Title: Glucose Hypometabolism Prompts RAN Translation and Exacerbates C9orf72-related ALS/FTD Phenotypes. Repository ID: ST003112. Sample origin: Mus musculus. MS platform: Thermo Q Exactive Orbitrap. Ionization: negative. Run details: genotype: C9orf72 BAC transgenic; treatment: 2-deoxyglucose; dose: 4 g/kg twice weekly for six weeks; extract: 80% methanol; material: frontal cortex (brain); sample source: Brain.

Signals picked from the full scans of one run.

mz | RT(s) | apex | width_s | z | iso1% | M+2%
225.030 | 566 | 8.9e4 | 12 | - | - | -
210.932 | 566 | 7.3e4 | 11 | - | - | -
128.010 | 566 | 6.8e4 | 12 | - | - | -
228.000 | 566 | 6.7e4 | 16 | - | - | -
286.912 | 566 | 5.0e4 | 7 | - | - | -
253.009 | 566 | 4.4e4 | 10 | - | - | -
233.978 | 566 | 4.2e4 | 19 | - | - | -
390.981 | 566 | 3.4e4 | 9 | - | - | -
401.058 | 566 | 3.2e4 | 10 | - | - | -
323.098 | 566 | 2.8e4 | 7 | - | - | -
234.976 | 566 | 2.8e4 | 19 | - | - | -
118.015 | 566 | 2.6e4 | 14 | - | - | -
345.023 | 567 | 2.8e5 | 7 | - | - | -
235.954 | 567 | 2.1e5 | 7 | - | - | -
333.059 | 567 | 9.8e4 | 7 | - | - | -
398.120 | 567 | 9.5e4 | 10 | - | - | -
383.047 | 567 | 9.1e4 | 9 | - | - | -
217.083 | 567 | 8.6e4 | 10 | - | - | -
313.931 | 567 | 4.9e4 | 9 | - | - | -
338.004 | 567 | 3.2e4 | 5 | - | - | -
329.031 | 567 | 2.6e4 | 11 | - | - | -
215.033 | 569 | 2.9e5 | 11 | - | - | -
122.025 | 569 | 1.8e5 | 30 | - | - | -
302.073 | 569 | 1.1e5 | 9 | - | - | -
305.081 | 569 | 1.0e5 | 17 | - | - | -
217.030 | 569 | 8.5e4 | 11 | - | - | -
327.012 | 569 | 7.2e4 | 9 | - | - | -
469.168 | 569 | 5.2e4 | 11 | - | - | -
167.035 | 569 | 3.7e4 | 65 | - | - | -
176.056 | 569 | 3.6e4 | 10 | - | - | -
372.971 | 569 | 2.9e4 | 7 | - | - | -
391.021 | 569 | 2.7e4 | 43 | - | - | -
113.024 | 570 | 2.4e5 | 44 | - | - | -
242.052 | 570 | 2.3e5 | 7 | - | - | -
175.072 | 570 | 2.2e5 | 10 | - | - | -
164.039 | 570 | 1.6e5 | 15 | - | - | -
145.062 | 570 | 7.1e4 | 33 | - | - | -
347.026 | 570 | 6.7e4 | 13 | - | - | -
421.028 | 570 | 5.9e4 | 13 | - | - | -
318.096 | 570 | 5.7e4 | 10 | - | - | -
344.102 | 570 | 5.6e4 | 7 | - | - | -
241.094 | 570 | 5.6e4 | 11 | - | - | -
320.062 | 570 | 5.3e4 | 13 | - | - | -
365.036 | 570 | 4.6e4 | 11 | - | - | -
237.008 | 570 | 3.9e4 | 5 | - | - | -
356.066 | 570 | 3.9e4 | 5 | - | - | -
353.072 | 570 | 3.4e4 | 10 | - | - | -
338.055 | 570 | 3.3e4 | 5 | - | - | -
324.057 | 571 | 1.0e5 | 10 | - | - | -
232.094 | 571 | 9.5e4 | 14 | - | - | -
540.216 | 571 | 6.3e4 | 11 | - | - | -
427.126 | 571 | 5.9e4 | 7 | - | - | -
217.108 | 571 | 5.0e4 | 11 | - | - | -
188.056 | 571 | 3.7e4 | 13 | - | - | -
671.286 | 571 | 3.4e4 | 10 | - | - | -
341.072 | 571 | 3.2e4 | 6 | - | - | -
316.133 | 571 | 3.2e4 | 8 | - | - | -
180.030 | 571 | 2.8e4 | 18 | - | - | -
278.088 | 571 | 2.7e4 | 10 | - | - | -
111.020 | 572 | 2.8e5 | 21 | - | - | -
171.006 | 572 | 6.6e4 | 11 | - | - | -
431.142 | 572 | 5.4e4 | 6 | - | - | -
125.900 | 572 | 5.2e4 | 6 | - | - | -
213.007 | 572 | 4.3e4 | 10 | - | - | -
419.178 | 572 | 3.9e4 | 8 | - | - | -
115.015 | 572 | 3.4e4 | 15 | - | - | -
364.052 | 572 | 2.7e4 | 16 | - | - | -
199.098 | 572 | 2.6e4 | 7 | - | - | -
100.012 | 572 | 2.5e4 | 17 | - | - | -
131.059 | 573 | 2.7e5 | 5 | - | - | -
302.101 | 573 | 2.6e5 | 12 | 1 | 11 | -
292.072 | 573 | 2.1e5 | 12 | - | - | -
351.031 | 573 | 9.5e4 | 12 | - | - | -
573.219 | 573 | 8.3e4 | 10 | - | - | -
775.337 | 573 | 8.0e4 | 10 | - | - | -
294.069 | 573 | 7.2e4 | 14 | - | - | -
306.047 | 573 | 7.0e4 | 8 | - | - | -
310.115 | 573 | 6.4e4 | 11 | - | - | -
644.268 | 573 | 5.9e4 | 12 | - | - | -
280.072 | 573 | 4.8e4 | 11 | - | - | -
304.068 | 573 | 4.6e4 | 10 | - | - | -
413.131 | 573 | 4.3e4 | 10 | - | - | -
454.168 | 573 | 3.7e4 | 8 | - | - | -
338.121 | 573 | 3.5e4 | 10 | - | - | -
224.804 | 573 | 3.5e4 | 8 | - | - | -
322.078 | 573 | 2.9e4 | 7 | - | - | -
158.127 | 573 | 2.8e4 | 13 | - | - | -
122.025 | 575 | 1.8e5 | 12 | - | - | -
346.127 | 575 | 7.3e4 | 11 | - | - | -
311.129 | 575 | 6.9e4 | 20 | - | - | -
253.019 | 575 | 5.5e4 | 11 | - | - | -
784.150 | 575 | 4.4e4 | 13 | - | - | -
370.146 | 576 | 1.4e5 | 14 | - | - | -
304.027 | 576 | 1.3e5 | 28 | - | - | -
342.054 | 576 | 1.2e5 | 13 | - | - | -
780.373 | 576 | 8.5e4 | 11 | 1 | 36 | -
163.061 | 576 | 7.4e4 | 19 | - | - | -
322.089 | 576 | 6.9e4 | 20 | - | - | -
130.266 | 576 | 3.9e4 | 6 | - | - | -
99.045 | 576 | 2.7e4 | 13 | - | - | -
130.057 | 577 | 3.5e5 | 6 | - | - | -
649.304 | 577 | 3.1e5 | 10 | 1 | 26 | -
518.234 | 577 | 2.0e5 | 10 | 1 | 20 | -
197.012 | 577 | 1.0e5 | 12 | - | - | -
119.038 | 577 | 7.1e4 | 7 | - | - | -
179.035 | 577 | 6.0e4 | 63 | - | - | -
911.442 | 577 | 5.9e4 | 7 | 1 | 41 | -
245.043 | 577 | 5.2e4 | 7 | - | - | -
273.109 | 577 | 3.9e4 | 7 | - | - | -
189.088 | 578 | 3.8e5 | 12 | 1 | 10 | -
89.037 | 578 | 1.4e5 | 14 | - | - | -
221.067 | 578 | 9.2e4 | 71 | - | - | -
97.028 | 578 | 8.6e4 | 12 | - | - | -
108.020 | 578 | 8.0e4 | 5 | - | - | -
129.859 | 578 | 7.6e4 | 14 | - | - | -
213.069 | 578 | 4.7e4 | 18 | - | - | -
158.910 | 578 | 4.1e4 | 16 | - | - | -
690.316 | 578 | 3.6e4 | 7 | - | - | -
191.039 | 578 | 2.8e4 | 20 | - | - | -
250.057 | 578 | 2.7e4 | 17 | - | - | -
226.050 | 579 | 1.5e5 | 14 | - | - | -
168.036 | 579 | 1.2e5 | 11 | - | - | -
288.051 | 579 | 1.2e5 | 20 | - | - | -
262.128 | 579 | 1.1e5 | 10 | - | - | -
545.252 | 579 | 7.5e4 | 19 | - | - | -
130.267 | 579 | 5.8e4 | 8 | - | - | -
299.105 | 579 | 5.8e4 | 11 | - | - | -
141.056 | 579 | 3.4e4 | 44 | - | - | -
126.031 | 581 | 3.7e5 | 6 | - | - | -
523.270 | 581 | 3.6e5 | 11 | 1 | 19 | -
166.039 | 581 | 3.5e5 | 12 | - | - | -
785.409 | 581 | 3.3e5 | 11 | 1 | 42 | -
297.108 | 581 | 1.4e5 | 11 | - | - | -
916.479 | 581 | 1.1e5 | 11 | 1 | 40 | -
125.900 | 581 | 7.6e4 | 12 | - | - | -
220.094 | 581 | 6.9e4 | 13 | - | - | -
321.105 | 581 | 6.7e4 | 14 | - | - | -
341.150 | 581 | 6.1e4 | 25 | - | - | -
430.148 | 581 | 4.4e4 | 17 | - | - | -
559.247 | 581 | 3.7e4 | 6 | - | - | -
127.897 | 581 | 3.2e4 | 14 | - | - | -
170.082 | 581 | 3.2e4 | 38 | - | - | -
207.030 | 581 | 2.6e4 | 45 | - | - | -
169.098 | 582 | 1.2e5 | 28 | - | - | -
279.036 | 582 | 8.4e4 | 12 | - | - | -
224.035 | 582 | 6.0e4 | 14 | - | - | -
359.100 | 582 | 5.5e4 | 14 | - | - | -
202.083 | 582 | 4.7e4 | 10 | - | - | -
247.119 | 582 | 4.5e4 | 10 | - | - | -
153.019 | 582 | 4.5e4 | 110 | - | - | -
155.035 | 582 | 3.9e4 | 56 | - | - | -
285.083 | 582 | 3.2e4 | 11 | - | - | -
108.020 | 583 | 2.9e5 | 14 | - | - | -
130.102 | 583 | 2.1e5 | 8 | - | - | -
211.084 | 583 | 2.0e5 | 10 | - | - | -
211.039 | 583 | 1.5e5 | 11 | - | - | -
282.033 | 583 | 1.4e5 | 12 | - | - | -
293.997 | 583 | 1.0e5 | 18 | - | - | -
143.046 | 583 | 8.0e4 | 14 | - | - | -
228.039 | 583 | 8.0e4 | 18 | - | - | -
299.087 | 583 | 7.8e4 | 22 | - | - | -
297.046 | 583 | 7.0e4 | 13 | - | - | -
676.322 | 583 | 6.4e4 | 19 | - | - | -
152.002 | 583 | 5.6e4 | 11 | - | - | -
360.011 | 583 | 4.7e4 | 20 | - | - | -
304.981 | 583 | 4.4e4 | 10 | - | - | -
366.109 | 583 | 4.4e4 | 12 | - | - | -
257.176 | 583 | 3.7e4 | 45 | - | - | -
294.993 | 584 | 3.7e5 | 19 | - | - | -
130.053 | 584 | 2.5e5 | 4 | - | - | -
152.044 | 584 | 1.3e5 | 30 | - | - | -
367.105 | 584 | 1.3e5 | 20 | - | - | -
237.124 | 584 | 7.6e4 | 46 | - | - | -
190.072 | 584 | 5.3e4 | 12 | - | - | -
203.067 | 584 | 4.4e4 | 7 | - | - | -
189.077 | 584 | 3.5e4 | 35 | - | - | -
150.020 | 584 | 3.5e4 | 104 | - | - | -
100.040 | 584 | 3.4e4 | 47 | - | - | -
228.064 | 584 | 3.0e4 | 12 | - | - | -
110.036 | 585 | 2.0e5 | 27 | - | - | -
215.115 | 585 | 8.7e4 | 12 | - | - | -
130.015 | 585 | 7.3e4 | 56 | - | - | -
113.049 | 585 | 6.5e4 | 24 | - | - | -
359.151 | 585 | 5.4e4 | 8 | - | - | -
266.070 | 585 | 5.0e4 | 13 | - | - | -
329.072 | 585 | 4.1e4 | 8 | - | - | -
158.046 | 585 | 4.1e4 | 88 | - | - | -
169.008 | 585 | 3.4e4 | 11 | - | - | -
272.074 | 585 | 3.4e4 | 14 | - | - | -
301.068 | 585 | 3.0e4 | 7 | - | - | -
228.081 | 587 | 1.8e5 | 12 | - | - | -
164.035 | 587 | 4.6e4 | 36 | - | - | -
220.082 | 587 | 4.0e4 | 16 | - | - | -
173.045 | 587 | 3.9e4 | 51 | - | - | -
238.050 | 587 | 3.8e4 | 11 | - | - | -
356.167 | 587 | 3.0e4 | 6 | - | - | -
807.391 | 587 | 2.7e4 | 18 | - | - | -
302.053 | 587 | 2.6e4 | 8 | - | - | -
125.018 | 588 | 2.4e5 | 12 | - | - | -
361.007 | 588 | 1.6e5 | 14 | - | - | -
141.980 | 588 | 1.4e5 | 12 | - | - | -
210.983 | 588 | 1.3e5 | 31 | - | - | -
88.044 | 588 | 8.7e4 | 19 | - | - | -
248.071 | 588 | 6.4e4 | 13 | - | - | -
306.100 | 588 | 6.2e4 | 7 | - | - | -
273.988 | 588 | 4.8e4 | 14 | - | - | -
249.120 | 588 | 4.5e4 | 10 | - | - | -
136.007 | 588 | 3.5e4 | 6 | - | - | -
335.073 | 588 | 3.4e4 | 7 | - | - | -
313.004 | 588 | 3.1e4 | 34 | - | - | -
209.989 | 588 | 2.8e4 | 34 | - | - | -
189.040 | 589 | 3.3e5 | 11 | 1 | 8 | -
161.057 | 589 | 3.3e5 | 11 | - | - | -
118.046 | 589 | 1.4e5 | 7 | - | - | -
472.178 | 589 | 1.3e5 | 10 | - | - | -
214.039 | 589 | 1.3e5 | 10 | - | - | -
118.085 | 589 | 8.6e4 | 11 | - | - | -
118.047 | 589 | 8.2e4 | 10 | - | - | -
358.136 | 589 | 5.4e4 | 12 | - | - | -
300.002 | 589 | 5.0e4 | 7 | - | - | -
118.058 | 589 | 3.8e4 | 8 | - | - | -
353.084 | 589 | 3.8e4 | 10 | - | - | -
276.018 | 589 | 3.3e4 | 16 | - | - | -
98.007 | 589 | 2.9e4 | 5 | - | - | -
256.236 | 589 | 2.6e4 | 36 | - | - | -
74.025 | 590 | 3.0e5 | 12 | - | - | -
122.025 | 590 | 1.8e5 | 22 | - | - | -
125.047 | 590 | 9.9e4 | 29 | - | - | -
119.048 | 590 | 8.0e4 | 11 | - | - | -
378.104 | 590 | 6.8e4 | 12 | - | - | -
83.014 | 590 | 5.5e4 | 33 | - | - | -
237.008 | 590 | 3.4e4 | 19 | - | - | -
71.014 | 591 | 1.5e5 | 29 | - | - | -
225.098 | 591 | 1.4e5 | 11 | - | - | -
344.156 | 591 | 1.2e5 | 10 | - | - | -
460.167 | 591 | 9.6e4 | 10 | - | - | -
212.023 | 591 | 9.0e4 | 10 | - | - | -
346.089 | 591 | 7.4e4 | 15 | - | - | -
132.868 | 591 | 5.4e4 | 24 | - | - | -
96.020 | 591 | 5.4e4 | 17 | - | - | -
171.020 | 591 | 4.8e4 | 37 | - | - | -
128.046 | 591 | 4.6e4 | 29 | - | - | -
184.028 | 591 | 4.6e4 | 10 | - | - | -
318.012 | 591 | 4.0e4 | 7 | - | - | -
230.067 | 591 | 3.6e4 | 12 | - | - | -
201.077 | 591 | 3.3e4 | 17 | - | - | -
162.041 | 591 | 3.2e4 | 28 | - | - | -
130.957 | 591 | 3.0e4 | 34 | - | - | -
219.062 | 591 | 2.7e4 | 8 | - | - | -
379.069 | 591 | 2.7e4 | 10 | - | - | -
242.052 | 593 | 1.9e5 | 11 | - | - | -
72.009 | 593 | 1.6e5 | 11 | - | - | -
290.088 | 593 | 1.3e5 | 12 | - | - | -
217.030 | 593 | 1.2e5 | 11 | - | - | -
341.109 | 593 | 1.1e5 | 16 | - | - | -
436.165 | 593 | 9.0e4 | 13 | - | - | -
328.078 | 593 | 8.6e4 | 17 | - | - | -
245.114 | 593 | 8.3e4 | 11 | - | - | -
188.021 | 593 | 5.2e4 | 28 | - | - | -
259.091 | 593 | 4.6e4 | 12 | - | - | -
377.085 | 593 | 4.5e4 | 10 | - | - | -
188.068 | 593 | 4.3e4 | 10 | - | - | -
262.057 | 593 | 4.2e4 | 6 | - | - | -
86.025 | 593 | 3.7e4 | 29 | - | - | -
139.007 | 593 | 3.5e4 | 21 | - | - | -
112.012 | 593 | 3.4e4 | 29 | - | - | -
320.062 | 593 | 3.3e4 | 11 | - | - | -
161.045 | 594 | 1.9e5 | 44 | - | - | -
271.102 | 594 | 1.8e5 | 11 | - | - | -
226.012 | 594 | 1.5e5 | 47 | - | - | -
334.126 | 594 | 1.3e5 | 11 | - | - | -
137.986 | 594 | 1.2e5 | 36 | - | - | -
148.033 | 594 | 9.3e4 | 51 | - | - | -
311.109 | 594 | 7.1e4 | 8 | - | - | -
305.062 | 594 | 5.6e4 | 11 | - | - | -
228.009 | 594 | 5.0e4 | 31 | - | - | -
118.018 | 594 | 4.8e4 | 8 | - | - | -
155.059 | 594 | 3.6e4 | 15 | - | - | -
280.067 | 594 | 3.2e4 | 6 | - | - | -
176.056 | 594 | 3.1e4 | 17 | - | - | -
140.046 | 594 | 2.8e4 | 22 | - | - | -
330.024 | 594 | 2.8e4 | 17 | - | - | -
424.154 | 594 | 2.8e4 | 5 | - | - | -
174.041 | 595 | 3.6e5 | 16 | 1 | 7 | -
235.954 | 595 | 3.4e5 | 18 | - | - | -
133.051 | 595 | 3.2e5 | 10 | - | - | -
347.062 | 595 | 2.6e5 | 11 | 1 | 13 | -
73.029 | 595 | 2.4e5 | 18 | - | - | -
206.030 | 595 | 2.4e5 | 40 | - | - | -
193.072 | 595 | 1.8e5 | 11 | - | - | -
328.027 | 595 | 1.6e5 | 13 | - | - | -
283.068 | 595 | 1.4e5 | 12 | - | - | -
242.016 | 595 | 1.1e5 | 8 | - | - | -
293.016 | 595 | 1.1e5 | 11 | - | - | -
253.031 | 595 | 1.0e5 | 18 | - | - | -
135.024 | 595 | 1.0e5 | 7 | - | - | -
122.976 | 595 | 8.7e4 | 28 | - | - | -
294.013 | 595 | 7.6e4 | 12 | - | - | -
323.072 | 595 | 6.9e4 | 11 | - | - | -
318.932 | 595 | 6.4e4 | 22 | - | - | -
239.060 | 595 | 6.3e4 | 8 | - | - | -
166.018 | 595 | 6.0e4 | 30 | - | - | -
369.993 | 595 | 5.8e4 | 11 | - | - | -
140.072 | 595 | 5.8e4 | 29 | - | - | -
83.025 | 595 | 4.7e4 | 128 | - | - | -
159.041 | 595 | 4.5e4 | 12 | - | - | -
236.953 | 595 | 4.0e4 | 12 | - | - | -
135.022 | 595 | 3.7e4 | 10 | - | - | -
233.978 | 595 | 3.5e4 | 16 | - | - | -
365.117 | 595 | 3.1e4 | 12 | - | - | -
139.999 | 595 | 3.0e4 | 30 | - | - | -
215.092 | 595 | 2.9e4 | 30 | - | - | -
191.011 | 595 | 2.7e4 | 15 | - | - | -
315.093 | 596 | 1.8e5 | 9 | - | - | -
369.067 | 596 | 9.7e4 | 21 | - | - | -
175.025 | 596 | 9.3e4 | 19 | - | - | -
305.011 | 596 | 8.3e4 | 11 | - | - | -
307.067 | 596 | 8.2e4 | 10 | - | - | -
252.984 | 596 | 7.8e4 | 10 | - | - | -
270.995 | 596 | 7.6e4 | 10 | - | - | -
187.109 | 596 | 7.0e4 | 13 | - | - | -
307.114 | 596 | 5.6e4 | 17 | - | - | -
193.024 | 596 | 4.4e4 | 30 | - | - | -
325.078 | 596 | 3.6e4 | 7 | - | - | -
99.045 | 596 | 3.0e4 | 29 | - | - | -
142.014 | 596 | 3.0e4 | 51 | - | - | -
143.021 | 596 | 2.6e4 | 23 | - | - | -
313.931 | 598 | 7.4e4 | 16 | - | - | -
223.082 | 598 | 5.0e4 | 16 | - | - | -
238.007 | 598 | 4.8e4 | 11 | - | - | -
321.063 | 598 | 4.0e4 | 6 | - | - | -
224.803 | 598 | 3.1e4 | 18 | - | - | -
168.030 | 598 | 3.1e4 | 31 | - | - | -
309.046 | 599 | 2.7e5 | 11 | 1 | 10 | -
334.991 | 599 | 2.5e5 | 11 | - | - | -
239.004 | 599 | 2.0e5 | 11 | - | - | -
200.054 | 599 | 5.6e4 | 16 | - | - | -
144.078 | 599 | 5.3e4 | 9 | - | - | -
271.067 | 599 | 4.2e4 | 6 | - | - | -
279.053 | 599 | 4.1e4 | 7 | - | - | -
194.997 | 599 | 2.6e4 | 6 | - | - | -
386.972 | 600 | 2.4e5 | 11 | 1 | 17 | 12
316.981 | 600 | 1.6e5 | 11 | - | - | -
309.995 | 600 | 9.8e4 | 11 | - | - | -
310.992 | 600 | 7.9e4 | 10 | - | - | -
326.073 | 600 | 7.8e4 | 11 | - | - | -
333.995 | 600 | 5.4e4 | 11 | - | - | -
258.011 | 600 | 3.7e4 | 10 | - | - | -
335.043 | 600 | 3.3e4 | 5 | - | - | -
158.127 | 600 | 2.9e4 | 16 | - | - | -
166.054 | 601 | 4.6e4 | 23 | - | - | -
132.982 | 601 | 3.8e4 | 23 | - | - | -
315.984 | 601 | 3.8e4 | 12 | - | - | -
394.958 | 601 | 3.3e4 | 10 | - | - | -
116.972 | 601 | 3.0e4 | 10 | - | - | -
209.934 | 601 | 2.9e4 | 12 | - | - | -
234.976 | 601 | 2.9e4 | 15 | - | - | -
464.949 | 601 | 2.6e4 | 6 | - | - | -
232.979 | 602 | 3.7e5 | 17 | - | - | -
173.957 | 602 | 1.3e5 | 17 | - | - | -
108.012 | 602 | 1.2e5 | 10 | - | - | -
154.018 | 602 | 8.3e4 | 11 | - | - | -
135.026 | 602 | 7.2e4 | 4 | - | - | -
125.900 | 602 | 7.0e4 | 23 | - | - | -
281.978 | 602 | 5.6e4 | 7 | - | - | -
236.065 | 602 | 4.1e4 | 7 | - | - | -
230.103 | 602 | 3.1e4 | 9 | - | - | -
134.865 | 602 | 2.9e4 | 23 | - | - | -
119.031 | 602 | 2.9e4 | 16 | - | - | -
141.056 | 602 | 2.8e4 | 7 | - | - | -
194.906 | 604 | 2.3e5 | 15 | - | - | -
99.006 | 604 | 2.3e5 | 25 | - | - | -
383.047 | 604 | 1.9e5 | 16 | 1 | 15 | -
232.925 | 604 | 1.4e5 | 13 | - | - | -
161.009 | 604 | 1.3e5 | 19 | - | - | -
210.932 | 604 | 1.3e5 | 18 | - | - | -
182.997 | 604 | 1.1e5 | 21 | - | - | -
381.031 | 604 | 9.4e4 | 15 | - | - | -
174.955 | 604 | 9.2e4 | 17 | - | - | -
154.947 | 604 | 8.9e4 | 17 | - | - | -
390.981 | 604 | 7.1e4 | 18 | - | - | -
365.036 | 604 | 5.9e4 | 21 | - | - | -
327.047 | 604 | 5.8e4 | 6 | - | - | -
272.883 | 604 | 5.7e4 | 11 | - | - | -
167.013 | 604 | 4.3e4 | 7 | - | - | -
440.946 | 604 | 4.2e4 | 7 | - | - | -
223.020 | 604 | 4.2e4 | 11 | - | - | -
179.014 | 604 | 4.1e4 | 31 | - | - | -
243.062 | 604 | 3.8e4 | 12 | - | - | -
292.946 | 604 | 3.4e4 | 10 | - | - | -
336.898 | 604 | 3.3e4 | 11 | - | - | -
170.046 | 604 | 3.2e4 | 29 | - | - | -
276.931 | 604 | 3.1e4 | 13 | - | - | -
258.921 | 604 | 3.1e4 | 11 | - | - | -
310.902 | 604 | 2.9e4 | 10 | - | - | -
387.060 | 604 | 2.5e4 | 11 | - | - | -
208.935 | 605 | 3.0e5 | 16 | - | - | -
437.070 | 605 | 2.0e5 | 7 | 1 | 12 | -
191.067 | 605 | 1.7e5 | 12 | - | - | -
419.008 | 605 | 1.2e5 | 9 | - | - | -
